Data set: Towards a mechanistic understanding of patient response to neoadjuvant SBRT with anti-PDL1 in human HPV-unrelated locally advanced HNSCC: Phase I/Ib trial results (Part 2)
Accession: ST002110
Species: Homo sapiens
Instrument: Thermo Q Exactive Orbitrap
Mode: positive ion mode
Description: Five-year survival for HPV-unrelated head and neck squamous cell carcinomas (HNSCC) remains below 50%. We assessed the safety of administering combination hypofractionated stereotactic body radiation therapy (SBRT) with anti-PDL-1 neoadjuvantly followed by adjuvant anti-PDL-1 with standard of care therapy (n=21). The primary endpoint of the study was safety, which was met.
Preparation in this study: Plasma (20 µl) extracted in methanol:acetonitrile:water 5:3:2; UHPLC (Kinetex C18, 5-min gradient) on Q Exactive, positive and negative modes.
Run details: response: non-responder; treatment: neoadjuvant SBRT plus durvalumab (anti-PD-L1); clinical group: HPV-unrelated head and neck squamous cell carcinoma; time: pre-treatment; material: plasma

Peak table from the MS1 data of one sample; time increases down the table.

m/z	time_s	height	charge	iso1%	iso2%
310.310	205	1.3e5	1	20	3
81.045	205	9.8e4	1	5	-
140.082	205	6.3e4	-	-	-
71.060	205	1.4e4	-	-	-
84.057	205	1.0e4	-	-	-
72.044	205	7.4e3	-	-	-
100.039	205	5.9e3	-	-	-
174.090	205	3.1e3	-	-	-
137.025	205	2.1e3	-	-	-
112.063	205	1.6e3	-	-	-
96.064	205	1.5e3	-	-	-
99.055	205	3.6e4	-	-	-
100.063	205	2.6e4	-	-	-
141.066	205	2.0e3	-	-	-
73.076	205	1.1e3	-	-	-
90.055	205	1.0e3	-	-	-
158.998	206	1.1e4	-	-	-
282.168	206	2.8e3	-	-	-
109.022	206	2.0e3	-	-	-
195.123	206	1.8e3	-	-	-
103.955	206	2.1e5	-	-	-
105.953	206	9.0e4	1	2	-
171.100	206	2.8e4	-	-	-
110.020	206	2.8e4	-	-	-
147.977	206	2.3e4	-	-	-
136.022	206	2.2e4	-	-	-
114.091	206	2.0e4	-	-	-
123.964	206	9.4e3	-	-	-
160.996	206	6.3e3	-	-	-
158.154	206	6.3e3	-	-	-
135.084	206	4.6e3	-	-	-
227.154	206	3.5e3	-	-	-
214.180	206	3.5e3	-	-	-
225.196	206	3.4e3	-	-	-
226.035	206	3.3e3	-	-	-
125.084	206	3.2e3	-	-	-
268.263	206	2.8e3	-	-	-
431.352	206	2.7e3	-	-	-
106.951	206	2.6e3	-	-	-
252.174	206	2.4e3	-	-	-
164.143	206	2.0e3	-	-	-
83.085	206	1.2e3	-	-	-
133.063	207	2.4e3	-	-	-
252.195	207	1.5e3	-	-	-
201.073	207	1.8e3	-	-	-
70.048	207	1.5e3	-	-	-
81.045	208	7.8e4	-	-	-
99.055	208	2.7e4	-	-	-
71.060	208	1.4e4	-	-	-
98.071	208	8.9e3	-	-	-
91.504	208	1.9e3	-	-	-
638.337	208	5.9e4	1	37	-
666.368	208	3.8e4	1	40	-
621.310	208	3.5e4	1	39	-
643.292	208	3.1e4	1	42	-
724.258	208	3.1e4	1	39	49
369.351	208	2.2e4	1	41	-
104.107	208	1.6e4	-	-	-
680.347	208	8.5e3	-	-	-
132.035	208	3.5e3	-	-	-
550.628	208	3.1e3	-	-	-
299.110	208	2.9e3	-	-	-
135.117	208	2.6e3	-	-	-
180.138	208	2.1e3	-	-	-
394.352	208	2.0e3	-	-	-
617.475	208	1.4e3	-	-	-
254.248	209	3.3e3	-	-	-
130.086	209	3.1e3	-	-	-
296.295	209	2.5e3	-	-	-
453.334	209	2.2e3	-	-	-
364.357	209	2.1e3	-	-	-
158.986	209	1.9e3	-	-	-
112.020	209	1.2e3	-	-	-
319.299	209	1.5e4	1	25	-
226.180	209	6.7e3	-	-	-
90.507	209	4.0e3	-	-	-
212.201	209	2.8e3	-	-	-
131.962	209	2.6e3	-	-	-
735.571	209	2.2e3	-	-	-
212.164	209	1.5e3	-	-	-
148.112	210	3.2e3	-	-	-
152.047	210	2.3e3	-	-	-
725.529	210	1.8e3	-	-	-
155.154	210	1.8e3	-	-	-
263.183	210	1.2e3	-	-	-
99.055	211	2.5e4	-	-	-
100.063	211	2.1e4	-	-	-
85.040	211	1.4e4	-	-	-
117.066	211	3.1e3	-	-	-
98.047	211	2.4e3	-	-	-
126.066	211	1.8e3	-	-	-
152.107	211	1.6e3	-	-	-
98.512	211	1.3e3	-	-	-
79.042	211	1.3e3	-	-	-
215.125	212	2.1e3	-	-	-
170.154	212	1.5e3	-	-	-
111.055	212	1.1e3	-	-	-
81.045	212	8.8e4	-	-	-
140.082	212	6.3e4	-	-	-
98.071	212	1.0e4	-	-	-
213.146	212	1.0e4	-	-	-
138.066	212	9.8e3	-	-	-
100.039	212	6.3e3	-	-	-
175.098	212	4.5e3	-	-	-
200.070	212	3.9e3	-	-	-
154.097	212	3.0e3	-	-	-
165.077	212	2.9e3	-	-	-
177.077	212	2.7e3	-	-	-
202.109	212	2.4e3	-	-	-
164.101	212	1.5e3	-	-	-
284.295	212	1.3e3	-	-	-
84.057	213	8.3e3	-	-	-
205.017	213	2.7e3	-	-	-
110.522	213	2.6e3	-	-	-
147.066	213	2.3e3	-	-	-
157.988	213	1.7e3	-	-	-
139.050	213	1.7e3	-	-	-
184.133	213	1.6e3	-	-	-
723.541	213	2.6e3	-	-	-
229.199	213	2.3e3	-	-	-
89.507	213	1.9e3	-	-	-
138.017	213	1.6e3	-	-	-
340.348	213	1.5e3	-	-	-
100.076	214	3.0e4	-	-	-
111.522	214	4.6e3	-	-	-
172.152	214	3.9e3	-	-	-
757.621	214	3.1e3	-	-	-
225.138	214	2.3e3	-	-	-
164.143	214	1.8e3	-	-	-
252.196	214	1.6e3	-	-	-
121.040	214	1.4e3	-	-	-
217.979	214	6.1e3	-	-	-
748.527	214	3.5e3	-	-	-
770.602	214	2.9e3	-	-	-
613.182	214	2.4e3	-	-	-
151.097	214	1.6e3	-	-	-
254.190	214	1.5e3	-	-	-
227.010	214	1.4e3	-	-	-
172.956	215	4.3e3	-	-	-
93.057	215	2.6e3	-	-	-
103.075	215	2.0e3	-	-	-
783.069	215	2.0e3	-	-	-
178.159	215	1.7e3	-	-	-
132.035	215	4.3e3	-	-	-
178.991	215	2.7e3	-	-	-
227.154	215	2.7e3	-	-	-
219.976	215	2.4e3	-	-	-
98.961	215	1.9e3	-	-	-
730.593	215	1.6e3	-	-	-
140.107	215	1.5e3	-	-	-
143.118	216	4.2e3	-	-	-
797.589	216	3.1e3	-	-	-
240.232	216	2.9e3	-	-	-
838.630	216	2.7e3	-	-	-
133.530	216	2.6e3	-	-	-
144.102	216	2.2e3	-	-	-
272.258	216	2.2e3	-	-	-
752.557	216	2.0e3	2	84	-
482.405	216	1.6e3	-	-	-
751.545	216	1.6e3	-	-	-
135.003	216	1.5e3	-	-	-
118.086	216	4.6e4	-	-	-
610.184	216	1.6e4	1	58	30
84.057	216	1.0e4	-	-	-
862.623	216	9.8e3	1	66	-
174.957	216	6.8e3	-	-	-
543.324	216	3.0e3	-	-	-
675.543	216	2.1e3	-	-	-
182.022	216	1.9e3	-	-	-
195.993	216	1.9e3	-	-	-
496.339	216	1.7e3	-	-	-
214.253	216	1.7e3	-	-	-
192.138	216	1.7e3	-	-	-
742.535	216	1.6e3	-	-	-
536.165	217	3.6e4	1	47	25
557.094	217	2.4e4	1	44	44
884.607	217	7.7e3	1	44	-
128.107	217	5.8e3	-	-	-
787.664	217	3.8e3	-	-	-
90.507	217	3.2e3	-	-	-
781.052	217	3.2e3	-	-	-
103.095	217	3.2e3	-	-	-
763.594	217	2.9e3	-	-	-
541.120	217	2.8e3	-	-	-
790.571	217	2.7e3	-	-	-
226.159	217	2.6e3	-	-	-
109.022	217	2.5e3	-	-	-
125.084	217	2.4e3	-	-	-
880.478	217	2.2e3	-	-	-
172.103	217	2.2e3	-	-	-
746.569	217	2.2e3	-	-	-
70.048	217	2.2e3	-	-	-
809.649	217	2.2e3	-	-	-
797.622	217	1.9e3	-	-	-
140.011	217	1.9e3	-	-	-
797.082	217	1.9e3	-	-	-
224.011	217	1.8e3	-	-	-
808.640	217	1.7e3	-	-	-
799.543	217	1.7e3	-	-	-
776.557	217	1.6e3	-	-	-
